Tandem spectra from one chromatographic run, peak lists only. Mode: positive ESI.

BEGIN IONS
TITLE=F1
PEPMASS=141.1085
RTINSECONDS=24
85.0682 13
95.0564 11
98.0653 10
103.9911 15
112.0792 69
113.0818 10
121.0344 10
123.0864 100
124.0904 15
END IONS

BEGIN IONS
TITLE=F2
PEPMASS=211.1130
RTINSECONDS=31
109.0699 100
124.1063 19
133.9717 6
134.0767 3
142.9767 11
149.0985 10
162.0712 3
167.1083 68
177.0921 6
195.1027 7
END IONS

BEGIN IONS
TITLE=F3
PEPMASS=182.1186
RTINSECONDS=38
97.9577 8
112.0719 14
115.9640 8
124.9695 15
131.9707 8
133.9741 43
134.9374 10
140.1003 49
142.9789 100
170.9552 8
END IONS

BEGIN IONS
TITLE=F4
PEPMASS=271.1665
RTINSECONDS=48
167.1142 52
168.1191 7
207.1432 3
225.1551 100
226.1590 19
253.1505 7
END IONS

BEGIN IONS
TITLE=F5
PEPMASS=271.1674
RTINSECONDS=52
167.1138 50
225.1564 100
226.1606 15
239.9335 5
244.9352 5
253.1534 10
END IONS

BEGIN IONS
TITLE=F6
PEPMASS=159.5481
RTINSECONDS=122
106.9885 29
124.9995 36
132.0664 100
134.9773 34
142.9849 28
143.9829 47
END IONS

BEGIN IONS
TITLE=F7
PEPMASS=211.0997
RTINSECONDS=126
84.9562 22
97.9549 6
115.9694 14
124.9713 19
125.9816 10
133.9784 89
142.9840 100
143.9890 10
172.9670 17
193.9652 6
END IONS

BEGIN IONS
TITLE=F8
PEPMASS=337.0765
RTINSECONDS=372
276.9101 3
294.9171 8
312.9272 5
314.9258 2
337.0735 100
END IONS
